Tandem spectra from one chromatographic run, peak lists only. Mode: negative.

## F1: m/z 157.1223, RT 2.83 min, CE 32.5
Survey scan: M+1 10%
s (33-100%) at m/z 157.1224, 113.9250.
m (8-33%) at m/z 98.9378, 59.0123, 113.0962.
w (0-8%) at m/z 113.0594, 114.9328, 139.0752, 85.0647.

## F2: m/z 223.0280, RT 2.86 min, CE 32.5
s (33-100%) at m/z 223.0280.
w (0-8%) at m/z 59.0123, 56.0746, 53.0553.

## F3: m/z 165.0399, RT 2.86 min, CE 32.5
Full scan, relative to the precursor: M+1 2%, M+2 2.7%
s (33-100%) at m/z 149.0086.
m (8-33%) at m/z 165.0401.
w (0-8%) at m/z 74.9893, 121.0283, 91.0207, 93.0001, 83.0237, 109.9276, 61.8965, 162.0862, 137.8460, 110.8993, 97.0670.

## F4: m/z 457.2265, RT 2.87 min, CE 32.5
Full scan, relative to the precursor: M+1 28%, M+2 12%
s (33-100%) at m/z 115.9194.
m (8-33%) at m/z 100.9323, 116.9272, 92.1011.
w (0-8%) at m/z 59.0124, 271.2947, 239.2693, 371.9885, 55.9133, 71.0096, 54.9363.

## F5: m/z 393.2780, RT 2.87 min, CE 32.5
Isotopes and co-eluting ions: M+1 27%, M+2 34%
s (33-100%) at m/z 92.0990.
m (8-33%) at m/z 340.4152, 249.8777, 193.0253, 249.1072, 92.1041, 139.0853.

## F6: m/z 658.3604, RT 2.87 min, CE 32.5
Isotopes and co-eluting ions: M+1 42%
s (33-100%) at m/z 61.9869.
m (8-33%) at m/z 92.1017.
w (0-8%) at m/z 59.0125, 329.0198, 92.0968, 367.3223, 574.2275, 260.8412, 170.0478, 574.1392, 292.9885, 112.0995.

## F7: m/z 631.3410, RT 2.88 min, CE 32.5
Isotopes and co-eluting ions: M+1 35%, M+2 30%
s (33-100%) at m/z 92.0996, 127.0364, 82.6776, 123.9588, 118.6564, 70.7409, 72.7092, 94.4988.

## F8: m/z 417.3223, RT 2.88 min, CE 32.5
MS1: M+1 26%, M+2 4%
s (33-100%) at m/z 59.0124.
w (0-8%) at m/z 92.1011.

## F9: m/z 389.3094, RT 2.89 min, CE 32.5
s (33-100%) at m/z 59.0124.
w (0-8%) at m/z 92.1006.

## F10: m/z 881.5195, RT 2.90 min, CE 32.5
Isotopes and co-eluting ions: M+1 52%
s (33-100%) at m/z 92.1017, 255.2330, 241.0115, 881.5119, 630.1345, 825.8325, 330.3857, 100.0148, 144.0186.

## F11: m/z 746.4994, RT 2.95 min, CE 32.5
s (33-100%) at m/z 269.2479, 152.9951, 78.9576, 255.2339, 281.2502, 61.9867, 132.8260, 466.8047.
m (8-33%) at m/z 141.0079, 139.9091, 56.8907.

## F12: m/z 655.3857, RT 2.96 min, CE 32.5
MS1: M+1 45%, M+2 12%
s (33-100%) at m/z 59.0124.
w (0-8%) at m/z 92.0977, 92.1037, 61.9869, 541.7565, 425.9066, 341.6999, 127.9194, 114.8849, 76.8993.

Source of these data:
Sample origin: Homo sapiens
MS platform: Thermo Q Exactive Orbitrap
This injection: extract: methanol; strain: A375; material: melanoma cells; method: negative ion mode, C18 reversed phase; chromatography: Reversed phase; Phenomenex Kinetex C18 (30 x 2.1mm,1.7 um)
Study: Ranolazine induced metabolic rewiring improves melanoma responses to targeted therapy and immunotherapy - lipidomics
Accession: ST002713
